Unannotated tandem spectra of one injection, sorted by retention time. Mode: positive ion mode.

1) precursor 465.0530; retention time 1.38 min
{"data": [[451.053, 376], [420.065, 485], [419.057, 373], [405.040, 428], [401.040, 807], [389.040, 718], [375.020, 720], [367.061, 386], [361.049, 386], [349.062, 441], [349.043, 1000], [349.011, 641], [345.015, 624], [335.033, 807], [321.015, 530], [319.031, 337], [317.027, 451], [182.029, 579]]}

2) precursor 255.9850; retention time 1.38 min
{"data": [[239.048, 82], [239.024, 87], [230.062, 119], [215.976, 83], [213.054, 111], [212.049, 1000], [196.022, 104], [188.045, 116], [176.965, 76], [176.931, 148], [174.020, 83], [174.004, 122], [173.003, 173], [170.965, 73], [146.058, 89], [145.004, 107], [129.011, 186], [114.997, 101]]}

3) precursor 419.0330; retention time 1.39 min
{"data": [[402.059, 449], [401.045, 590], [377.047, 709], [377.010, 844], [375.032, 303], [373.057, 304], [373.041, 406], [361.014, 1000], [355.253, 329], [349.006, 439], [345.020, 613], [333.024, 320], [321.011, 323], [317.026, 585], [305.022, 443], [293.022, 611], [199.992, 324], [189.034, 847]]}

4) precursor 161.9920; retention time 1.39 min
{"data": [[146.059, 47], [145.050, 85], [145.011, 112], [144.045, 1000], [142.982, 87], [142.904, 62], [134.058, 122], [124.899, 48], [116.051, 78], [107.049, 46], [106.065, 58], [91.051, 81]]}

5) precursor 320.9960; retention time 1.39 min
{"data": [[304.040, 178], [230.027, 156], [229.028, 700], [217.036, 122], [217.023, 139], [215.014, 164], [197.002, 134], [191.013, 589], [171.020, 369], [163.058, 127], [163.049, 130], [163.017, 1000], [145.043, 136], [145.007, 687], [142.995, 137], [130.993, 404], [129.008, 137], [119.030, 203]]}

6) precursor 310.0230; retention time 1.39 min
{"data": [[294.017, 184], [293.029, 216], [292.054, 403], [279.049, 157], [276.006, 274], [274.074, 178], [274.045, 199], [269.996, 126], [266.066, 206], [264.064, 1000], [251.050, 138], [236.065, 319], [218.060, 147], [212.035, 193], [207.021, 195], [191.036, 205], [180.041, 341], [166.991, 179]]}

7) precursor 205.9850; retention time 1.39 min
{"data": [[191.034, 1000], [190.999, 73], [188.035, 366], [187.019, 317], [169.003, 84], [168.952, 76], [168.101, 101], [167.972, 110], [166.961, 262], [165.979, 99], [164.982, 784], [164.002, 143], [163.041, 140], [160.041, 72], [146.968, 336], [144.048, 83], [138.968, 175], [126.949, 210]]}

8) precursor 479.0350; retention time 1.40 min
{"data": [[465.054, 378], [463.053, 306], [461.054, 304], [460.042, 263], [445.028, 365], [434.079, 344], [419.050, 1000], [418.053, 268], [404.061, 297], [403.047, 408], [401.045, 986], [394.054, 348], [391.020, 310], [377.048, 555], [373.008, 281], [349.056, 964], [334.029, 323], [321.016, 263]]}

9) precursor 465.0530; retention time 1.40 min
{"data": [[449.038, 437], [419.056, 361], [405.040, 446], [401.044, 618], [393.068, 245], [389.047, 339], [387.027, 402], [377.012, 253], [349.062, 332], [349.047, 564], [349.021, 496], [335.036, 1000], [328.008, 241], [317.043, 306], [303.008, 259], [292.978, 240], [276.009, 262], [252.024, 416]]}

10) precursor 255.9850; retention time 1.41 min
{"data": [[231.005, 189], [230.057, 253], [220.991, 124], [217.955, 360], [213.049, 165], [212.051, 1000], [194.976, 146], [176.927, 624], [157.012, 241], [148.940, 162], [148.929, 115], [145.002, 149], [133.008, 220], [132.942, 275], [130.947, 275], [130.926, 116], [126.950, 118], [113.022, 260]]}

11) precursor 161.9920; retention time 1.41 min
{"data": [[145.047, 59], [144.044, 1000], [134.060, 165], [116.050, 171]]}

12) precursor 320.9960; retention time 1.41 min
{"data": [[304.042, 144], [275.043, 155], [229.030, 261], [217.030, 240], [215.014, 330], [203.053, 137], [191.012, 912], [189.031, 140], [171.023, 321], [164.024, 131], [163.018, 1000], [159.022, 136], [145.045, 332], [145.007, 723], [142.993, 151], [130.991, 452], [119.029, 366], [114.998, 150]]}

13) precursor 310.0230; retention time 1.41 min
{"data": [[294.021, 360], [292.059, 498], [276.007, 568], [275.050, 217], [274.040, 117], [265.060, 139], [264.063, 1000], [251.055, 248], [250.979, 124], [250.962, 135], [249.015, 125], [246.053, 149], [236.066, 308], [218.059, 155], [208.031, 117], [207.027, 358], [190.063, 143], [180.039, 440]]}

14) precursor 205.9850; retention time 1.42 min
{"data": [[192.036, 64], [191.032, 524], [190.995, 189], [188.037, 307], [182.990, 170], [166.959, 369], [165.982, 72], [164.979, 1000], [160.036, 67], [148.955, 85], [147.005, 72], [146.968, 721], [144.041, 77], [138.963, 218], [132.044, 83], [126.942, 96], [120.955, 70], [102.981, 95]]}

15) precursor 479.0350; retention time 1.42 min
{"data": [[445.039, 267], [444.060, 203], [433.034, 194], [419.064, 267], [419.030, 431], [405.040, 583], [404.061, 180], [391.012, 228], [389.051, 164], [387.031, 283], [373.068, 168], [361.049, 519], [349.046, 1000], [335.033, 256], [333.017, 166], [317.019, 412], [307.053, 203], [301.014, 180]]}

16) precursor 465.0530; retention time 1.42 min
{"data": [[449.003, 491], [446.064, 382], [433.009, 855], [419.038, 683], [405.037, 616], [401.050, 533], [395.031, 640], [387.030, 536], [375.032, 386], [374.945, 467], [361.049, 507], [349.056, 890], [349.038, 1000], [342.915, 542], [335.038, 603], [332.041, 365], [331.038, 475], [317.030, 779]]}

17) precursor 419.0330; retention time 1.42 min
{"data": [[403.034, 260], [401.230, 660], [401.048, 592], [385.055, 735], [377.044, 347], [376.996, 625], [361.030, 312], [361.012, 1000], [359.032, 285], [335.031, 256], [321.020, 353], [305.019, 317], [271.971, 245], [248.934, 274], [228.998, 332], [226.042, 260], [218.001, 295], [184.968, 313]]}

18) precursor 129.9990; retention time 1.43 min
{"data": [[128.060, 51], [128.048, 94], [113.040, 108], [112.040, 1000], [106.060, 46], [106.031, 47], [105.035, 90], [104.048, 292], [102.035, 68], [79.051, 58], [77.041, 438], [77.032, 57]]}

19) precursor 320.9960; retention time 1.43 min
{"data": [[261.021, 130], [229.025, 82], [217.028, 460], [215.014, 145], [205.027, 104], [191.013, 762], [177.033, 156], [173.003, 182], [171.021, 112], [164.019, 77], [163.019, 1000], [149.003, 107], [145.044, 267], [145.008, 526], [130.993, 295], [119.028, 163], [115.033, 79], [114.997, 91]]}

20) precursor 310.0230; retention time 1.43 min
{"data": [[295.007, 149], [294.033, 90], [294.013, 245], [292.054, 293], [276.008, 645], [274.047, 205], [265.063, 99], [265.033, 117], [264.063, 1000], [250.972, 247], [246.049, 125], [236.066, 346], [221.044, 108], [208.037, 162], [207.027, 150], [180.087, 142], [180.041, 156], [152.050, 107]]}

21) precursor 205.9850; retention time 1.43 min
{"data": [[191.032, 351], [190.996, 147], [188.034, 414], [184.970, 55], [182.990, 136], [166.958, 326], [165.979, 86], [164.979, 1000], [156.976, 44], [147.970, 60], [147.005, 83], [146.969, 538], [144.044, 100], [138.963, 221], [132.045, 113], [120.952, 43], [118.972, 69], [102.978, 83]]}

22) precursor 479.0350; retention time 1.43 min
{"data": [[465.053, 172], [433.031, 139], [419.059, 182], [417.042, 339], [405.039, 159], [405.013, 137], [401.045, 273], [389.043, 196], [388.052, 166], [387.028, 292], [363.023, 295], [361.050, 174], [349.051, 1000], [347.026, 142], [335.036, 428], [331.043, 386], [317.022, 209], [212.955, 145]]}

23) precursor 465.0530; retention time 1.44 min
{"data": [[451.036, 281], [419.042, 242], [405.042, 552], [400.493, 238], [389.034, 240], [377.011, 482], [367.893, 224], [361.047, 474], [359.036, 207], [350.054, 204], [349.049, 1000], [335.037, 396], [331.038, 235], [321.015, 281], [317.028, 667], [307.036, 231], [303.021, 245], [301.027, 203]]}

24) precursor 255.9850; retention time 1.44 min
{"data": [[239.015, 74], [222.966, 246], [221.989, 91], [220.990, 440], [220.978, 158], [220.019, 130], [217.958, 265], [214.980, 111], [212.052, 200], [196.965, 108], [194.964, 159], [194.940, 156], [179.903, 72], [176.931, 1000], [170.079, 73], [132.947, 196], [132.937, 109], [130.927, 92]]}

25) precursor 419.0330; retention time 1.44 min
{"data": [[401.228, 689], [401.037, 1000], [379.020, 212], [377.040, 212], [377.020, 222], [376.997, 308], [361.022, 595], [361.007, 641], [359.033, 281], [333.013, 391], [305.021, 483], [302.999, 196], [293.022, 223], [289.251, 265], [277.032, 173], [276.941, 200], [275.015, 190], [117.961, 191]]}

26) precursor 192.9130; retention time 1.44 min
{"data": [[178.009, 298], [175.012, 191], [174.031, 219], [154.998, 144], [154.990, 411], [153.010, 1000], [153.001, 412], [151.026, 393], [150.964, 522], [136.994, 149], [136.983, 780], [135.008, 256], [134.990, 303], [133.009, 154], [125.073, 288], [122.969, 187], [118.973, 628], [116.995, 241]]}

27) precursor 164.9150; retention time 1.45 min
{"data": [[151.023, 616], [149.048, 604], [148.031, 173], [146.039, 137], [141.068, 171], [137.024, 297], [136.051, 1000], [136.033, 165], [130.017, 240], [126.057, 118], [124.058, 319], [113.962, 222], [109.022, 114], [108.961, 147], [95.021, 423], [94.964, 120], [84.985, 319], [67.051, 170]]}

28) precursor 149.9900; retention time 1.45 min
{"data": [[135.035, 1000], [135.024, 807], [133.019, 125], [133.006, 229], [131.036, 152], [131.011, 265], [124.039, 192], [122.063, 140], [122.032, 133], [121.036, 377], [121.027, 176], [120.023, 147], [111.973, 148], [110.027, 199], [109.029, 310], [108.047, 361], [108.023, 170], [93.035, 774]]}

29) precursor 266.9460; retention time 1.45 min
{"data": [[252.956, 42], [251.962, 128], [251.111, 41], [250.961, 825], [240.978, 59], [238.997, 327], [226.999, 42], [223.003, 44], [222.969, 177], [221.989, 158], [221.038, 41], [220.987, 1000], [206.971, 247], [198.013, 41], [193.012, 53], [177.992, 68], [177.001, 90], [136.061, 491]]}

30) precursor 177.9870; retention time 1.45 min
{"data": [[160.038, 254], [158.984, 62], [153.001, 193], [151.057, 45], [151.030, 80], [151.018, 59], [150.054, 1000], [149.048, 50], [139.988, 53], [136.041, 47], [134.993, 68], [133.015, 118], [132.052, 49], [132.041, 74], [108.047, 111], [98.964, 60], [95.976, 57], [93.976, 55]]}

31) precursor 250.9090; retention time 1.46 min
{"data": [[235.003, 86], [234.982, 155], [232.027, 103], [225.080, 68], [223.066, 89], [220.990, 80], [211.000, 115], [209.028, 95], [194.987, 199], [194.969, 301], [194.946, 87], [193.990, 90], [192.991, 1000], [192.013, 68], [191.014, 332], [180.937, 69], [176.963, 87], [117.016, 85]]}

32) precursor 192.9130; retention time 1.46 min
{"data": [[178.014, 207], [154.996, 325], [154.984, 148], [154.973, 304], [153.015, 146], [153.001, 195], [152.940, 115], [151.025, 398], [137.015, 180], [136.984, 1000], [135.006, 348], [134.991, 123], [133.008, 185], [130.044, 304], [125.073, 238], [118.973, 557], [118.001, 111], [114.945, 111]]}

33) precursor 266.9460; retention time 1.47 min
{"data": [[251.965, 157], [250.962, 714], [239.996, 83], [238.997, 257], [235.004, 97], [232.019, 132], [224.991, 67], [223.027, 95], [222.982, 142], [222.966, 117], [221.991, 191], [220.987, 1000], [206.984, 87], [206.965, 197], [204.008, 72], [192.017, 90], [176.999, 128], [136.063, 569]]}

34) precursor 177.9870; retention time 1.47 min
{"data": [[163.001, 43], [160.042, 370], [160.028, 83], [158.988, 56], [151.091, 53], [151.059, 95], [151.025, 63], [150.055, 1000], [149.991, 42], [145.015, 46], [133.048, 122], [133.014, 164], [132.044, 327], [108.045, 145], [100.036, 80], [98.963, 77], [95.974, 84]]}

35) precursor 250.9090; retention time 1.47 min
{"data": [[237.016, 96], [235.005, 178], [232.926, 90], [214.011, 110], [211.005, 303], [204.954, 90], [195.074, 83], [194.975, 645], [192.990, 736], [191.011, 1000], [179.034, 153], [178.936, 83], [176.959, 186], [176.045, 95], [173.087, 96], [167.035, 206], [167.022, 103], [124.044, 139]]}

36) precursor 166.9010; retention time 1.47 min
{"data": [[156.089, 245], [153.010, 198], [151.022, 402], [150.060, 208], [150.049, 146], [149.059, 460], [136.051, 782], [133.011, 673], [129.014, 440], [127.087, 224], [125.959, 154], [123.022, 214], [114.992, 203], [113.964, 136], [96.962, 1000], [96.954, 193], [95.023, 417], [88.985, 177]]}

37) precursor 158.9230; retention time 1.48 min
{"data": [[145.051, 42], [144.042, 1000], [142.910, 135], [134.059, 143], [132.043, 67], [123.050, 91], [116.048, 275], [113.962, 70], [109.035, 59]]}

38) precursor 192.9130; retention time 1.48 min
{"data": [[178.008, 101], [174.058, 86], [174.035, 77], [158.037, 124], [156.131, 78], [154.997, 139], [153.002, 107], [150.964, 86], [137.071, 78], [136.982, 1000], [135.040, 77], [135.007, 298], [133.016, 97], [132.948, 129], [125.067, 156], [118.974, 217], [117.002, 85], [113.939, 88]]}

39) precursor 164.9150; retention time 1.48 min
{"data": [[149.072, 136], [149.030, 279], [149.021, 490], [148.066, 192], [148.017, 352], [146.048, 288], [146.023, 320], [139.078, 264], [137.069, 304], [136.045, 1000], [131.009, 528], [126.950, 544], [125.017, 192], [111.043, 256], [110.066, 136], [109.972, 168], [95.020, 206], [65.038, 424]]}

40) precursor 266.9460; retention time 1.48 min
{"data": [[251.022, 86], [250.964, 189], [250.951, 86], [250.031, 134], [247.055, 61], [238.996, 240], [232.021, 83], [222.969, 144], [220.988, 625], [206.971, 74], [193.008, 61], [188.900, 76], [183.977, 90], [176.997, 75], [137.063, 100], [137.027, 81], [136.061, 1000], [125.058, 64]]}

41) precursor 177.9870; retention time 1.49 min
{"data": [[161.093, 164], [161.043, 179], [160.138, 195], [160.040, 1000], [160.018, 97], [158.983, 150], [152.038, 104], [151.022, 133], [150.055, 928], [140.975, 116], [139.985, 141], [136.039, 181], [132.044, 613], [121.050, 179], [116.973, 128], [109.026, 122], [108.044, 142], [95.975, 150]]}

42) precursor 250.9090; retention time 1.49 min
{"data": [[235.012, 386], [234.078, 449], [233.034, 407], [214.033, 368], [213.033, 759], [212.998, 469], [211.973, 1000], [211.020, 289], [209.020, 346], [205.051, 374], [204.951, 274], [194.976, 251], [193.910, 580], [192.995, 766], [192.975, 289], [191.012, 457], [166.948, 277], [150.956, 269]]}

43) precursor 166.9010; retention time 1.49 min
{"data": [[147.027, 229], [147.018, 186], [136.056, 471], [136.043, 992], [130.012, 697], [129.013, 657], [128.953, 785], [127.028, 127], [122.016, 167], [96.959, 771], [95.052, 311], [95.028, 1000], [95.020, 135], [88.981, 282], [86.022, 364], [86.015, 160], [69.985, 149], [66.043, 172]]}

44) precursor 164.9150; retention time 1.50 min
{"data": [[151.028, 183], [150.057, 341], [149.016, 402], [137.063, 183], [136.061, 181], [136.049, 987], [133.018, 156], [126.957, 634], [126.057, 695], [124.988, 183], [118.026, 305], [95.026, 1000], [94.968, 344], [94.961, 521], [91.056, 244], [80.049, 350]]}

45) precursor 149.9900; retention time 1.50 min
{"data": [[142.967, 140], [136.041, 234], [135.027, 1000], [132.043, 701], [125.037, 991], [123.041, 262], [121.048, 140], [121.028, 196], [111.969, 393], [110.029, 140], [106.059, 327], [105.036, 337], [95.075, 206], [95.040, 224], [94.065, 137], [94.036, 477], [93.028, 159], [81.037, 205]]}

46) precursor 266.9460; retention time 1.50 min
{"data": [[251.035, 70], [250.037, 48], [239.002, 81], [232.981, 84], [232.020, 177], [227.005, 89], [225.076, 44], [224.018, 91], [212.086, 46], [210.045, 82], [184.912, 60], [182.987, 92], [163.975, 58], [158.978, 50], [137.178, 59], [137.066, 111], [136.062, 1000], [130.990, 53]]}

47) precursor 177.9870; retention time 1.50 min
{"data": [[163.003, 44], [161.045, 62], [160.039, 1000], [150.055, 138], [149.091, 58], [138.988, 46], [133.052, 65], [132.044, 146], [123.906, 42], [114.956, 41], [108.043, 56], [104.049, 71], [99.040, 45], [98.962, 118], [88.976, 61]]}

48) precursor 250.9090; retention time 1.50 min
{"data": [[235.018, 469], [234.072, 1000], [232.073, 710], [223.055, 944], [213.034, 589], [212.998, 743], [212.968, 506], [211.017, 874], [209.017, 586], [209.001, 600], [204.950, 423], [192.983, 518], [192.971, 559], [184.995, 529], [167.948, 499], [165.018, 423], [153.071, 431], [122.953, 408]]}

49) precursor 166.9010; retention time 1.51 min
{"data": [[151.017, 116], [150.059, 304], [149.046, 108], [149.016, 81], [136.049, 1000], [130.007, 223], [129.012, 69], [128.951, 466], [114.974, 78], [108.047, 69], [96.971, 77], [96.962, 559], [95.022, 348], [94.968, 96], [88.983, 63], [87.003, 123], [84.927, 135], [79.003, 343]]}

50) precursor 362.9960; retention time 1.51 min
{"data": [[349.017, 233], [345.021, 1000], [345.002, 408], [323.010, 218], [322.018, 408], [321.022, 423], [310.040, 312], [307.990, 261], [306.989, 332], [294.219, 294], [293.018, 461], [276.006, 298], [251.968, 215], [248.910, 319], [201.029, 253], [187.082, 276], [100.868, 312], [66.031, 256]]}

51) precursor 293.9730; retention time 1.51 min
{"data": [[277.052, 176], [276.060, 349], [275.052, 1000], [265.067, 144], [258.203, 163], [252.033, 184], [250.889, 198], [248.069, 133], [247.057, 391], [237.001, 145], [211.015, 132], [209.950, 180], [206.876, 144], [191.033, 420], [188.030, 142], [181.014, 186], [174.974, 146], [117.010, 169]]}

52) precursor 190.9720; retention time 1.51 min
{"data": [[175.065, 217], [174.151, 311], [174.032, 615], [173.006, 161], [163.049, 129], [156.131, 171], [156.020, 210], [153.002, 326], [149.023, 192], [146.972, 315], [135.044, 1000], [135.005, 262], [130.048, 175], [121.032, 196], [110.090, 385], [107.051, 609], [83.949, 140], [77.041, 132]]}

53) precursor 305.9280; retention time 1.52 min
{"data": [[292.060, 412], [289.033, 78], [274.040, 110], [267.050, 89], [266.026, 385], [264.064, 317], [261.007, 78], [249.016, 122], [248.013, 1000], [246.051, 79], [243.040, 91], [236.068, 75], [223.063, 94], [218.054, 201], [218.037, 125], [197.886, 108], [180.038, 157], [167.029, 101]]}

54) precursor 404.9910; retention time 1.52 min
{"data": [[389.058, 68], [363.024, 362], [349.012, 91], [346.021, 128], [345.021, 1000], [344.053, 64], [335.033, 89], [331.009, 70], [326.048, 112], [321.027, 164], [317.020, 99], [301.033, 89], [293.023, 96], [289.023, 88], [288.996, 64], [258.964, 67], [196.982, 70], [169.038, 107]]}

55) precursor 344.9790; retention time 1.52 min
{"data": [[327.141, 56], [305.968, 280], [303.014, 55], [302.037, 155], [262.994, 70], [262.977, 60], [261.977, 1000], [259.985, 75], [259.962, 73], [245.111, 52], [243.996, 54], [240.031, 54], [238.105, 115], [237.985, 53], [231.967, 123], [222.975, 52], [220.007, 52], [105.036, 56]]}

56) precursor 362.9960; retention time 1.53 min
{"data": [[349.029, 230], [348.021, 282], [347.161, 322], [346.019, 225], [345.163, 270], [345.028, 527], [345.010, 1000], [322.014, 812], [321.024, 791], [318.028, 165], [317.028, 185], [304.046, 259], [294.013, 274], [289.033, 217], [277.023, 166], [276.007, 340], [262.024, 167], [261.993, 188]]}

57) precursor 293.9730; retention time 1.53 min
{"data": [[282.939, 94], [277.032, 145], [276.220, 80], [276.052, 197], [275.053, 1000], [254.030, 83], [251.020, 91], [250.061, 74], [249.038, 94], [248.986, 66], [248.055, 85], [247.071, 69], [234.040, 59], [208.001, 84], [191.064, 76], [191.032, 194], [167.032, 56], [128.024, 194]]}

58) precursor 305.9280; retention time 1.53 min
{"data": [[292.141, 183], [292.062, 308], [292.045, 171], [289.034, 580], [266.025, 780], [265.023, 190], [264.062, 1000], [251.050, 217], [251.020, 163], [249.031, 249], [249.009, 153], [248.970, 175], [248.022, 412], [248.009, 963], [236.070, 245], [226.050, 170], [207.031, 206], [198.192, 184]]}

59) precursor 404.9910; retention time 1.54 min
{"data": [[388.058, 53], [363.029, 257], [361.011, 47], [359.044, 73], [349.011, 55], [346.021, 126], [345.018, 1000], [342.053, 58], [337.198, 71], [335.033, 80], [321.022, 245], [317.022, 247], [301.037, 48], [301.023, 55], [289.023, 50], [272.991, 52], [261.035, 54], [224.999, 75]]}

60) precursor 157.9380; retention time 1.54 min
{"data": [[146.070, 119], [144.134, 81], [144.046, 1000], [143.031, 191], [142.908, 248], [141.016, 81], [134.060, 248], [133.047, 148], [132.047, 183], [132.038, 189], [123.040, 157], [117.065, 100], [117.015, 114], [116.055, 81], [115.024, 91], [106.994, 72], [106.067, 95], [92.055, 72]]}

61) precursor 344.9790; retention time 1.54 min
{"data": [[329.005, 51], [328.209, 45], [306.967, 47], [305.970, 367], [305.958, 120], [301.972, 48], [301.102, 47], [281.117, 48], [265.955, 68], [263.008, 54], [262.977, 150], [262.132, 44], [261.980, 1000], [261.184, 81], [259.964, 145], [231.977, 48], [200.101, 56], [169.040, 87]]}

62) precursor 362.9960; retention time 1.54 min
{"data": [[348.082, 88], [346.061, 128], [346.016, 92], [345.017, 1000], [339.022, 85], [322.038, 78], [322.020, 248], [322.001, 77], [321.020, 724], [319.019, 127], [318.051, 111], [303.058, 113], [301.023, 102], [276.006, 201], [273.033, 79], [267.021, 102], [233.979, 102], [228.985, 112]]}

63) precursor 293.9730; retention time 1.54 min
{"data": [[278.025, 117], [276.059, 271], [275.052, 1000], [257.048, 90], [256.266, 150], [255.004, 154], [251.011, 175], [247.060, 206], [237.046, 150], [229.042, 142], [219.068, 223], [212.036, 107], [210.042, 97], [191.031, 279], [171.911, 119], [167.029, 137], [166.962, 124], [153.052, 122]]}

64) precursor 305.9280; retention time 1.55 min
{"data": [[292.057, 322], [290.023, 77], [289.051, 108], [289.028, 131], [281.900, 73], [266.024, 245], [265.022, 81], [264.988, 146], [264.065, 687], [248.012, 1000], [246.054, 182], [217.969, 99], [215.028, 111], [207.067, 98], [205.011, 81], [180.043, 110], [152.042, 69], [111.045, 82]]}

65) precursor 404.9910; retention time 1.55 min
{"data": [[388.063, 243], [373.052, 88], [365.014, 63], [363.042, 64], [363.021, 69], [361.013, 84], [359.034, 67], [346.019, 122], [345.016, 1000], [342.072, 65], [321.018, 293], [319.019, 69], [318.032, 63], [317.017, 134], [301.030, 72], [275.052, 70], [261.986, 61], [247.912, 79]]}

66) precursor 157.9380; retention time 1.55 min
{"data": [[145.062, 166], [144.044, 1000], [143.029, 207], [141.071, 83], [134.057, 143], [133.099, 206], [133.050, 110], [132.046, 247], [130.034, 179], [123.044, 87], [119.034, 69], [117.978, 87], [117.013, 97], [116.976, 589], [116.049, 318], [113.056, 82], [91.000, 110], [60.989, 77]]}

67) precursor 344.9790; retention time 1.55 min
{"data": [[330.066, 60], [327.157, 157], [307.011, 64], [306.972, 106], [305.971, 420], [304.076, 73], [303.971, 74], [289.998, 68], [278.982, 56], [277.969, 71], [266.956, 62], [262.973, 120], [261.978, 1000], [259.989, 58], [259.963, 250], [228.087, 97], [206.077, 59], [205.085, 63]]}

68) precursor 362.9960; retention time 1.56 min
{"data": [[347.026, 153], [346.016, 203], [345.020, 888], [327.972, 217], [324.018, 127], [322.025, 624], [321.018, 1000], [317.022, 422], [303.060, 254], [302.026, 151], [301.024, 192], [279.947, 168], [276.011, 501], [258.921, 153], [245.073, 149], [232.977, 271], [181.993, 121], [142.002, 177]]}

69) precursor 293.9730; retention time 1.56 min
{"data": [[279.168, 129], [277.033, 59], [276.053, 293], [275.082, 60], [275.056, 1000], [252.023, 67], [249.049, 56], [248.043, 93], [248.012, 55], [247.060, 167], [232.033, 69], [229.053, 92], [220.065, 54], [219.063, 61], [208.978, 74], [191.031, 123], [169.993, 64], [151.982, 74]]}

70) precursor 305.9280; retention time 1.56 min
{"data": [[292.066, 189], [292.044, 68], [289.029, 155], [274.076, 65], [274.047, 131], [266.024, 409], [265.032, 68], [264.062, 757], [249.041, 82], [249.014, 111], [248.012, 1000], [247.051, 64], [236.066, 99], [233.047, 68], [227.014, 76], [218.061, 73], [208.035, 70], [207.031, 87]]}

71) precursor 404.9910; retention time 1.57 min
{"data": [[388.053, 147], [370.053, 57], [363.031, 219], [349.016, 90], [345.020, 1000], [344.981, 61], [342.052, 73], [326.057, 81], [321.017, 198], [319.038, 104], [318.025, 58], [317.027, 174], [293.033, 64], [289.029, 122], [260.996, 67], [253.058, 59], [250.086, 87], [189.001, 127]]}

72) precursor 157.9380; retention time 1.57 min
{"data": [[144.044, 1000], [143.035, 47], [134.061, 79], [132.046, 92], [117.016, 42], [116.976, 132], [116.045, 83], [106.991, 81], [104.062, 40]]}

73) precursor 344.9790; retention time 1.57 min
{"data": [[329.932, 78], [328.154, 48], [328.027, 60], [327.162, 56], [305.969, 421], [305.030, 51], [303.010, 105], [289.991, 51], [261.979, 1000], [261.118, 56], [260.878, 66], [259.984, 192], [259.962, 247], [257.911, 51], [249.117, 54], [228.083, 72], [188.041, 54], [172.093, 49]]}

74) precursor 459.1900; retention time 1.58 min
{"data": [[459.196, 1000], [417.044, 81], [411.233, 70], [399.013, 70], [395.116, 54], [377.010, 105], [342.237, 74], [329.114, 58], [328.102, 218], [321.023, 64], [308.146, 65], [299.979, 59], [233.244, 58], [206.051, 93], [138.825, 65], [133.014, 65], [115.105, 58], [58.012, 76]]}

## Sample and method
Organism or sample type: Lecanicillium psalliotae
Instrument: Xevo TQ MS
Run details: strain: H35; medium: brown rice
Project: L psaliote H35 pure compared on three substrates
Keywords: Hyperparasite fungi
